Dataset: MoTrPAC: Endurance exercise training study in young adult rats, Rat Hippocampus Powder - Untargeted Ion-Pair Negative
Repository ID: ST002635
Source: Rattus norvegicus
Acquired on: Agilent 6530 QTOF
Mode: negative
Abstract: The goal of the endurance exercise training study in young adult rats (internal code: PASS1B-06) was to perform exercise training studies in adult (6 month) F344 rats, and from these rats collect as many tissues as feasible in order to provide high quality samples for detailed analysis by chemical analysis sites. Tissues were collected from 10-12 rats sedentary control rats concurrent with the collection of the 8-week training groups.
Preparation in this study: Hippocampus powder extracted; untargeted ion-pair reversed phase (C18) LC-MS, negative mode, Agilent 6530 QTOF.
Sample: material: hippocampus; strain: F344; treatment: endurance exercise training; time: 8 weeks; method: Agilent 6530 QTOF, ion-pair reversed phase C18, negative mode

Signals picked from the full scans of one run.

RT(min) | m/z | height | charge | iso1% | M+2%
1.13 | 436.974 | 1.1e4 | - | - | -
1.13 | 1025.005 | 1.0e4 | - | - | -
1.13 | 59.018 | 1.0e4 | - | - | -
1.13 | 567.042 | 8.9e3 | - | - | -
1.13 | 1041.982 | 7.8e3 | - | - | -
1.13 | 584.020 | 7.4e3 | - | - | -
1.13 | 1174.916 | 6.8e3 | - | - | -
1.13 | 1010.898 | 6.8e3 | 1 | 31 | -
1.13 | 732.922 | 6.1e3 | - | - | -
1.13 | 1105.942 | 6.0e3 | - | - | -
1.13 | 940.865 | 5.9e3 | - | - | -
1.13 | 1130.909 | 5.8e3 | 1 | 74 | -
1.13 | 1107.007 | 5.5e3 | - | - | -
1.13 | 1059.960 | 5.5e3 | 1 | 92 | -
1.13 | 1122.854 | 5.4e3 | - | - | -
1.13 | 1108.882 | 5.4e3 | - | - | -
1.13 | 1124.981 | 5.2e3 | - | - | -
1.13 | 1113.935 | 4.8e3 | - | - | -
1.13 | 1129.914 | 4.8e3 | - | - | -
1.13 | 700.973 | 4.7e3 | - | - | -
1.13 | 618.965 | 4.6e3 | - | - | -
1.13 | 1031.930 | 4.6e3 | - | - | -
1.13 | 1023.937 | 4.5e3 | - | - | -
1.13 | 1147.951 | 4.5e3 | - | - | -
1.14 | 1122.918 | 1.0e4 | 1 | 42 | -
1.23 | 145.062 | 3.2e4 | 1 | 8 | -
1.23 | 214.049 | 1.2e4 | - | - | -
1.23 | 659.266 | 6.9e3 | - | - | -
1.24 | 381.110 | 5.0e4 | 1 | 15 | 8
1.24 | 402.165 | 2.1e4 | 1 | 12 | -
1.24 | 721.179 | 1.1e4 | - | - | -
1.26 | 631.138 | 3.7e4 | - | - | -
1.26 | 756.152 | 3.5e4 | - | - | -
1.26 | 499.051 | 3.3e4 | - | - | -
1.26 | 874.094 | 3.2e4 | - | - | -
1.26 | 881.167 | 3.1e4 | - | - | -
1.26 | 749.080 | 3.0e4 | - | - | -
1.26 | 1006.181 | 2.7e4 | - | - | -
1.26 | 624.065 | 2.3e4 | 1 | 19 | -
1.26 | 839.121 | 1.6e4 | - | - | -
1.26 | 506.123 | 1.6e4 | - | - | -
1.26 | 1138.266 | 1.4e4 | - | - | -
1.26 | 971.207 | 1.2e4 | 1 | 28 | -
1.26 | 589.092 | 1.1e4 | - | - | -
1.26 | 846.193 | 1.1e4 | - | - | -
1.26 | 1008.179 | 8.9e3 | - | - | -
1.26 | 633.137 | 8.5e3 | - | - | -
1.26 | 758.150 | 8.3e3 | - | - | -
1.26 | 751.078 | 7.9e3 | - | - | -
1.26 | 883.164 | 7.8e3 | - | - | -
1.26 | 501.048 | 6.6e3 | - | - | -
1.26 | 841.118 | 5.2e3 | - | - | -
1.28 | 980.017 | 3.1e5 | 1 | 23 | 4
1.28 | 249.022 | 7.2e4 | 1 | 6 | 8
1.28 | 630.120 | 3.4e4 | - | - | -
1.28 | 755.135 | 2.3e4 | - | - | -
1.28 | 887.220 | 2.2e4 | - | - | -
1.28 | 886.204 | 2.2e4 | - | - | -
1.28 | 762.207 | 2.0e4 | - | - | -
1.28 | 374.037 | 4.6e3 | - | - | -
1.29 | 636.176 | 3.5e4 | - | - | -
1.29 | 505.106 | 3.0e4 | - | - | -
1.29 | 1045.009 | 2.5e4 | - | - | -
1.29 | 637.191 | 2.2e4 | - | - | -
1.29 | 892.259 | 2.1e4 | - | - | -
1.29 | 898.314 | 1.8e4 | 1 | 38 | 18
1.29 | 761.190 | 1.4e4 | - | - | -
1.29 | 893.273 | 1.3e4 | - | - | -
1.29 | 767.244 | 1.1e4 | - | - | -
1.29 | 643.248 | 1.1e4 | 1 | 28 | -
1.29 | 380.091 | 9.6e3 | - | - | -
1.29 | 1023.328 | 8.6e3 | 1 | 70 | -
1.29 | 1154.399 | 8.2e3 | 1 | 65 | -
1.29 | 339.063 | 7.1e3 | 1 | 19 | -
1.29 | 595.146 | 5.0e3 | - | - | -
1.31 | 124.008 | 7.1e4 | - | - | -
1.31 | 511.161 | 2.7e4 | - | - | -
1.31 | 773.300 | 2.2e4 | 1 | 28 | 18
1.31 | 905.384 | 1.6e4 | 1 | 36 | 16
1.31 | 1166.508 | 1.4e4 | 1 | 56 | 28
1.31 | 387.164 | 1.3e4 | - | - | -
1.31 | 1160.452 | 1.2e4 | 1 | 54 | 32
1.31 | 642.230 | 8.1e3 | - | - | -
1.31 | 1035.438 | 7.8e3 | 1 | 44 | 23
1.31 | 79.958 | 7.7e3 | - | - | -
1.31 | 1029.384 | 4.9e3 | 1 | 85 | -
1.33 | 779.355 | 1.3e5 | 1 | 30 | 11
1.33 | 1172.562 | 5.9e4 | 1 | 57 | 19
1.33 | 648.285 | 3.1e4 | - | - | -
1.33 | 386.147 | 2.7e4 | - | - | -
1.33 | 1178.617 | 2.6e4 | 1 | 54 | 16
1.33 | 654.340 | 2.3e4 | 1 | 27 | -
1.33 | 392.201 | 2.0e4 | 1 | 18 | -
1.33 | 517.216 | 2.0e4 | 1 | 25 | -
1.33 | 785.409 | 1.9e4 | 1 | 36 | -
1.33 | 904.368 | 1.8e4 | - | - | -
1.33 | 523.271 | 1.3e4 | 1 | 25 | -
1.33 | 649.296 | 1.2e4 | 1 | 29 | 6
1.33 | 910.423 | 1.1e4 | 1 | 69 | 22
1.33 | 255.077 | 1.0e4 | - | - | -
1.33 | 916.479 | 9.7e3 | 1 | 33 | -
1.33 | 261.132 | 9.2e3 | - | - | -
1.33 | 1041.492 | 4.7e3 | 1 | 56 | 17
1.33 | 1047.547 | 4.4e3 | 1 | 62 | -
1.34 | 130.063 | 1.4e4 | - | - | -
1.34 | 88.041 | 7.5e3 | - | - | -
1.36 | 851.401 | 1.1e4 | 1 | 36 | -
1.36 | 595.317 | 6.4e3 | - | - | -
1.39 | 575.267 | 5.0e3 | - | - | -
1.41 | 585.217 | 7.3e3 | - | - | -
1.41 | 726.236 | 5.6e3 | - | - | -
1.43 | 140.012 | 9.7e3 | - | - | -
1.43 | 323.078 | 7.8e3 | - | - | -
1.43 | 595.166 | 7.2e3 | - | - | -
1.43 | 778.231 | 5.0e3 | 1 | 24 | -
1.44 | 281.031 | 1.5e4 | 1 | 9 | -
1.44 | 464.097 | 1.2e4 | 1 | 14 | -
1.44 | 736.186 | 9.4e3 | 1 | 26 | -
1.44 | 877.205 | 4.9e3 | - | - | -
1.53 | 605.116 | 1.3e4 | 1 | 17 | -
1.53 | 788.182 | 5.7e3 | 1 | 25 | -
1.53 | 929.200 | 5.4e3 | 1 | 28 | -
1.54 | 909.135 | 5.0e3 | 1 | 19 | 10
1.54 | 647.163 | 4.6e3 | - | - | -
1.56 | 887.154 | 6.8e3 | 1 | 26 | 10
1.56 | 1028.172 | 5.3e3 | 1 | 29 | 14
1.58 | 768.117 | 4.6e3 | - | - | -
1.58 | 444.032 | 4.6e3 | - | - | -
1.58 | 1050.154 | 4.5e3 | 1 | 31 | -
1.58 | 627.098 | 4.3e3 | - | - | -
1.59 | 845.107 | 5.8e3 | 1 | 30 | -
1.79 | 116.929 | 9.6e3 | - | - | -
1.87 | 1037.931 | 4.7e3 | - | - | -
1.99 | 135.032 | 5.6e3 | - | - | -
2.21 | 151.027 | 1.6e4 | 1 | 7 | -
2.39 | 243.062 | 3.0e4 | 1 | 13 | -
2.39 | 374.157 | 2.2e4 | 1 | 22 | 5
2.39 | 549.216 | 5.5e3 | - | - | -
2.39 | 561.170 | 4.5e3 | 1 | 32 | 47
2.41 | 396.139 | 1.2e4 | 1 | 22 | -
2.41 | 380.177 | 5.6e3 | - | - | -
2.41 | 478.142 | 4.4e3 | 1 | 25 | -
2.44 | 487.132 | 3.1e4 | 1 | 25 | 6
3.62 | 366.999 | 7.2e3 | 1 | 26 | -
3.65 | 183.971 | 2.1e4 | 1 | 16 | -
3.67 | 245.971 | 1.7e4 | - | - | -
3.67 | 414.127 | 7.5e3 | - | - | -
3.67 | 132.924 | 7.4e3 | - | - | -
3.67 | 331.046 | 6.9e3 | - | - | -
3.70 | 215.961 | 9.8e3 | - | - | -
3.72 | 115.921 | 6.9e3 | - | - | -
3.74 | 146.046 | 6.3e4 | 1 | 7 | 1
3.74 | 99.926 | 5.9e3 | - | - | -
3.74 | 128.036 | 4.9e3 | - | - | -
3.75 | 102.056 | 8.7e3 | - | - | -
3.77 | 201.981 | 5.2e3 | - | - | -
4.14 | 116.929 | 5.5e3 | - | - | -
4.25 | 132.030 | 6.3e3 | - | - | -
4.29 | 231.956 | 9.2e3 | 1 | 20 | -
4.29 | 132.924 | 7.8e3 | - | - | -
4.29 | 143.976 | 7.1e3 | - | - | -
4.29 | 436.052 | 4.3e3 | - | - | -
4.30 | 115.921 | 1.7e4 | - | - | -
4.32 | 99.926 | 5.9e3 | - | - | -
4.67 | 158.939 | 6.1e3 | - | - | -
4.69 | 116.929 | 6.1e3 | - | - | -
4.88 | 547.121 | 1.4e4 | 1 | 19 | 6
4.88 | 605.036 | 4.8e3 | 1 | 42 | 18
4.88 | 428.027 | 4.4e3 | - | - | -
4.90 | 487.100 | 1.1e4 | - | - | -
5.23 | 445.054 | 1.2e4 | 1 | 19 | 7
5.43 | 980.017 | 1.4e5 | 1 | 24 | 5
5.43 | 955.972 | 1.0e4 | - | - | -
5.43 | 1079.942 | 8.5e3 | 1 | 37 | 14
5.43 | 1051.945 | 6.4e3 | 1 | 19 | -
5.43 | 982.995 | 6.0e3 | - | - | -
5.43 | 1037.931 | 4.7e3 | 1 | 48 | -
5.57 | 273.038 | 2.8e4 | 1 | 10 | -
5.68 | 175.025 | 2.4e4 | 1 | 11 | -
5.68 | 173.009 | 6.6e3 | - | - | -
5.70 | 440.106 | 3.2e4 | 1 | 19 | 6
5.70 | 533.186 | 1.5e4 | 1 | 25 | 6
5.70 | 134.047 | 1.0e4 | 1 | 6 | -
5.70 | 587.104 | 7.9e3 | 1 | 27 | 19
5.70 | 493.018 | 6.7e3 | 1 | 32 | 15
5.70 | 266.090 | 4.4e3 | - | - | -
5.72 | 586.098 | 1.0e4 | - | - | -
5.72 | 511.028 | 4.9e3 | - | - | -
5.72 | 380.030 | 4.6e3 | 1 | 27 | -
5.73 | 1087.324 | 5.7e3 | 1 | 54 | 24
5.88 | 500.126 | 1.4e4 | 1 | 26 | -
5.88 | 518.137 | 5.4e3 | 1 | 24 | -
5.88 | 639.187 | 4.9e3 | 1 | 31 | -
5.90 | 308.099 | 2.2e4 | 1 | 12 | -
5.90 | 617.205 | 1.9e4 | 1 | 28 | 9
5.90 | 554.149 | 1.8e4 | - | - | -
5.90 | 191.020 | 1.0e4 | 1 | 8 | -
5.90 | 209.031 | 4.5e3 | - | - | -
5.92 | 245.043 | 1.4e4 | 1 | 7 | -
5.93 | 406.076 | 1.2e4 | - | - | -
5.93 | 582.068 | 9.8e3 | 1 | 10 | -
5.95 | 639.766 | 6.3e3 | - | - | -
5.95 | 680.045 | 5.6e3 | - | - | -
5.95 | 560.141 | 5.1e3 | 1 | 22 | -
5.97 | 194.947 | 6.3e4 | - | - | -
5.97 | 96.970 | 3.8e4 | - | - | -
5.97 | 292.924 | 3.4e4 | - | - | -
5.97 | 176.936 | 2.7e4 | - | - | -
5.97 | 390.901 | 2.2e4 | - | - | -
5.97 | 78.960 | 1.5e4 | - | - | -
5.97 | 488.878 | 1.3e4 | - | - | -
5.97 | 586.854 | 7.7e3 | - | - | -
6.00 | 412.882 | 4.8e3 | - | - | -
6.02 | 526.824 | 4.5e3 | - | - | -
6.05 | 744.760 | 5.2e3 | - | - | -
6.08 | 955.972 | 1.1e4 | - | - | -
6.12 | 957.970 | 4.4e3 | 1 | 31 | -
6.20 | 134.895 | 1.0e4 | - | - | -
6.25 | 519.053 | 2.3e4 | 1 | 15 | 7
6.25 | 639.011 | 6.1e3 | 1 | 21 | 7
6.27 | 801.063 | 7.0e3 | 1 | 28 | 14
6.45 | 1010.027 | 1.0e4 | 1 | 29 | -
6.70 | 431.037 | 8.6e3 | - | - | -
6.71 | 625.032 | 9.1e3 | 1 | 12 | -
6.71 | 797.045 | 5.3e3 | - | - | -
6.73 | 343.020 | 4.1e4 | 1 | 9 | 3
6.73 | 537.016 | 3.3e4 | 1 | 12 | -
6.73 | 709.029 | 1.8e4 | 1 | 17 | -
6.73 | 171.007 | 1.6e4 | - | - | -
6.73 | 731.012 | 1.1e4 | 1 | 20 | -
6.73 | 515.034 | 7.8e3 | - | - | -
6.73 | 1097.020 | 6.9e3 | 1 | 24 | 11
6.73 | 991.042 | 5.3e3 | 1 | 27 | 19
6.73 | 1091.003 | 5.2e3 | 1 | 73 | 28
6.73 | 634.992 | 4.4e3 | - | - | -
6.75 | 903.025 | 1.2e4 | 1 | 18 | 11
6.75 | 365.003 | 8.7e3 | - | - | -
6.75 | 828.988 | 5.1e3 | - | - | -
6.75 | 925.006 | 4.9e3 | - | - | -
6.75 | 918.992 | 4.5e3 | 1 | 27 | -
6.78 | 558.998 | 5.8e3 | - | - | -
6.81 | 866.081 | 8.2e3 | - | - | -
6.81 | 844.098 | 6.5e3 | - | - | -
6.81 | 694.069 | 5.9e3 | 1 | 34 | -
6.81 | 270.932 | 5.5e3 | - | - | -
6.83 | 500.072 | 3.8e4 | 1 | 17 | 9
6.83 | 672.085 | 2.8e4 | 1 | 32 | 12
6.83 | 1001.150 | 1.2e4 | 1 | 56 | 34
6.83 | 927.114 | 6.5e3 | 1 | 28 | 22
6.83 | 598.048 | 5.4e3 | - | - | -
6.83 | 522.054 | 5.3e3 | - | - | -
6.83 | 995.136 | 4.6e3 | 1 | 56 | 24
6.83 | 516.039 | 4.4e3 | - | - | -
6.85 | 478.090 | 1.5e5 | 1 | 17 | 9
6.85 | 807.156 | 5.5e4 | 1 | 31 | 16
6.85 | 651.109 | 1.8e4 | 1 | 27 | 14
6.85 | 829.137 | 1.5e4 | 1 | 38 | 19
6.85 | 1136.221 | 1.1e4 | 1 | 46 | 33
6.85 | 980.171 | 1.1e4 | 1 | 45 | 29
6.85 | 566.106 | 1.0e4 | 1 | 20 | 14
6.85 | 823.122 | 1.0e4 | 1 | 32 | -
6.85 | 657.123 | 1.0e4 | 1 | 32 | -
6.85 | 979.167 | 8.1e3 | - | - | -
6.85 | 1152.190 | 5.3e3 | 1 | 48 | -
6.86 | 635.142 | 1.9e5 | 1 | 27 | 13
6.86 | 964.207 | 1.9e4 | 1 | 44 | 26
6.86 | 958.190 | 1.7e4 | 1 | 43 | 26
6.86 | 733.118 | 1.2e4 | 1 | 28 | 17
6.86 | 669.080 | 8.0e3 | - | - | -
6.86 | 1062.182 | 4.6e3 | 1 | 57 | 26
6.86 | 998.145 | 4.5e3 | - | - | -
6.86 | 1159.793 | 4.5e3 | 2 | 95 | -
6.88 | 306.077 | 5.6e5 | 1 | 14 | 6
6.88 | 613.160 | 2.8e5 | 1 | 26 | 14
6.88 | 272.089 | 1.2e4 | - | - | -
6.88 | 942.225 | 8.9e3 | 1 | 39 | 30
6.88 | 976.163 | 8.4e3 | 1 | 49 | 59
6.88 | 671.076 | 5.1e3 | - | - | -
6.88 | 1114.237 | 4.3e3 | 1 | 64 | 36
6.90 | 404.051 | 5.4e3 | - | - | -
6.91 | 328.058 | 1.4e4 | 1 | 16 | 9
6.91 | 473.101 | 8.7e3 | 1 | 21 | 16
6.91 | 638.143 | 5.9e3 | 1 | 34 | -
6.91 | 941.128 | 5.0e3 | 1 | 31 | -
6.91 | 166.018 | 4.4e3 | - | - | -
6.93 | 607.132 | 9.7e3 | 1 | 29 | -
6.95 | 418.069 | 1.3e4 | 1 | 15 | 10
6.95 | 763.100 | 9.5e3 | 1 | 35 | 19
6.95 | 1076.198 | 6.9e3 | 1 | 47 | 33
6.95 | 426.035 | 4.3e3 | - | - | -
6.96 | 769.116 | 1.1e4 | 1 | 33 | -
6.96 | 881.109 | 6.4e3 | 1 | 41 | -
6.98 | 1031.987 | 4.8e3 | 1 | 34 | -
7.00 | 440.051 | 1.9e4 | - | - | -
7.00 | 867.091 | 4.7e3 | 1 | 34 | -
7.01 | 536.095 | 2.2e4 | 1 | 19 | 8
7.01 | 574.026 | 6.1e3 | 1 | 17 | -
7.01 | 558.077 | 5.4e3 | 1 | 22 | 16
7.01 | 462.033 | 5.3e3 | 1 | 20 | -
7.01 | 229.012 | 4.5e3 | - | - | -
7.16 | 796.076 | 1.5e4 | 1 | 32 | 8
7.16 | 969.185 | 6.3e3 | 1 | 44 | 25
7.18 | 774.094 | 7.0e4 | 1 | 28 | 8
7.18 | 760.077 | 4.2e4 | 1 | 25 | 10
7.18 | 892.120 | 1.4e4 | 1 | 32 | 14
7.18 | 834.115 | 1.0e4 | 1 | 30 | 11
7.18 | 963.157 | 5.2e3 | 1 | 38 | -
7.20 | 662.102 | 3.5e5 | 1 | 25 | 6
7.20 | 540.054 | 2.0e5 | 1 | 20 | 5
7.20 | 993.656 | 5.0e4 | 2 | 84 | -
7.20 | 932.633 | 6.0e3 | 2 | 58 | -
7.21 | 1004.647 | 1.1e4 | 2 | 72 | -
7.21 | 762.027 | 7.4e3 | 1 | 44 | 15
7.23 | 744.104 | 2.4e4 | 1 | 33 | -
7.25 | 684.083 | 2.0e4 | 1 | 29 | 8
7.25 | 562.036 | 8.2e3 | 1 | 20 | -
7.25 | 782.060 | 6.9e3 | 1 | 28 | 11
7.25 | 720.052 | 4.8e3 | 1 | 25 | 30
7.26 | 725.097 | 7.3e3 | 1 | 31 | 10
7.28 | 644.038 | 6.6e3 | 1 | 29 | -
7.30 | 985.152 | 3.3e4 | 1 | 40 | 12
7.30 | 922.130 | 1.9e4 | 1 | 32 | 11
7.31 | 1007.134 | 1.5e4 | 1 | 36 | 15
7.31 | 944.112 | 8.7e3 | 1 | 37 | 12
7.31 | 259.022 | 4.6e3 | - | - | -
7.33 | 582.073 | 6.3e3 | 1 | 24 | -
7.70 | 378.098 | 1.0e4 | 1 | 22 | -
7.71 | 638.127 | 1.2e4 | 1 | 21 | 10
7.71 | 660.110 | 4.5e3 | 1 | 23 | -
7.75 | 519.052 | 6.8e3 | 1 | 21 | 8
7.75 | 259.023 | 5.2e3 | - | - | -
7.85 | 515.008 | 4.8e3 | - | - | -
7.86 | 493.027 | 1.8e4 | 1 | 16 | -
7.86 | 583.058 | 1.5e4 | 1 | 16 | 6
7.86 | 323.029 | 1.2e4 | 1 | 19 | -
7.86 | 839.042 | 5.1e3 | 1 | 36 | 15
7.86 | 929.074 | 5.0e3 | 1 | 34 | 19
7.88 | 647.064 | 1.1e5 | 1 | 22 | -
7.88 | 669.046 | 1.6e4 | 1 | 24 | 7
7.88 | 993.081 | 1.2e4 | 1 | 39 | 17
7.88 | 971.099 | 1.1e4 | 1 | 33 | 20
7.88 | 1015.064 | 8.1e3 | 1 | 31 | 14
7.90 | 408.006 | 4.8e3 | - | - | -
7.91 | 982.991 | 8.7e3 | - | - | -
7.98 | 671.029 | 3.0e4 | 1 | 23 | 7
7.98 | 1034.060 | 5.8e3 | - | - | -
7.99 | 686.039 | 2.3e4 | - | - | -
7.99 | 1065.042 | 5.2e3 | - | - | -
8.01 | 1073.081 | 4.2e4 | - | - | -
8.01 | 695.039 | 4.0e4 | 1 | 26 | 9
8.01 | 1058.071 | 2.1e4 | 1 | 38 | 13
8.01 | 1080.052 | 1.5e4 | 1 | 47 | 16
8.01 | 1102.031 | 7.3e3 | 1 | 50 | 22
8.01 | 607.027 | 4.7e3 | - | - | -
8.03 | 710.049 | 1.1e5 | 1 | 25 | -
8.03 | 1088.091 | 2.6e4 | - | - | -
8.03 | 726.061 | 2.3e4 | 1 | 28 | 5
8.03 | 1117.041 | 1.6e4 | 1 | 46 | 14
8.03 | 1075.086 | 5.7e3 | 1 | 25 | 35
8.03 | 1133.048 | 4.9e3 | - | - | -
8.13 | 146.966 | 1.1e4 | - | - | -
8.48 | 1169.123 | 5.4e3 | - | - | -
8.49 | 717.105 | 6.7e3 | 1 | 18 | -
8.51 | 409.051 | 6.5e3 | - | - | -
8.51 | 1065.170 | 4.8e3 | 1 | 25 | -
8.53 | 693.120 | 1.7e6 | 1 | 26 | 6
8.53 | 1040.183 | 7.4e5 | 1 | 42 | 13
8.53 | 346.056 | 1.3e5 | 1 | 14 | 3
8.53 | 565.166 | 2.7e4 | 1 | 24 | 5
8.53 | 708.137 | 9.7e3 | - | - | -
8.53 | 1055.201 | 6.7e3 | - | - | -
8.53 | 59.959 | 6.4e3 | - | - | -
8.53 | 587.148 | 4.9e3 | 1 | 32 | -
8.54 | 445.981 | 1.5e4 | 1 | 27 | 11
8.54 | 1070.150 | 4.4e3 | 1 | 41 | -
8.56 | 1062.164 | 1.5e5 | 1 | 39 | 12
8.56 | 1062.666 | 1.1e4 | 1 | 18 | -
8.56 | 444.029 | 5.6e3 | - | - | -
8.58 | 715.101 | 8.3e4 | 1 | 28 | -
8.58 | 737.083 | 7.7e3 | 1 | 28 | -
8.58 | 1073.155 | 6.7e3 | 2 | 82 | -
8.59 | 1084.145 | 4.3e4 | 1 | 37 | 13
8.59 | 428.059 | 1.9e4 | 1 | 15 | -
8.59 | 1078.135 | 1.0e4 | 1 | 46 | 22
8.59 | 791.088 | 6.1e3 | 1 | 27 | -
8.61 | 431.034 | 1.5e4 | 1 | 18 | -
8.61 | 510.062 | 5.2e3 | - | - | -
8.61 | 1100.117 | 4.6e3 | 1 | 38 | 32
8.61 | 813.073 | 4.5e3 | 1 | 32 | -
8.61 | 450.041 | 4.5e3 | 1 | 28 | -
8.63 | 800.078 | 9.2e3 | - | - | -
8.63 | 546.065 | 7.0e3 | 1 | 26 | -
8.64 | 1169.122 | 6.1e3 | 1 | 48 | 15
8.69 | 146.966 | 7.6e3 | - | - | -
8.88 | 982.991 | 1.2e4 | - | - | -
8.98 | 506.157 | 7.2e3 | - | - | -
8.99 | 655.109 | 1.6e4 | 1 | 23 | 15
8.99 | 958.208 | 1.5e4 | 1 | 40 | 21
8.99 | 980.188 | 7.5e3 | 1 | 50 | 23
8.99 | 649.096 | 6.1e3 | - | - | -
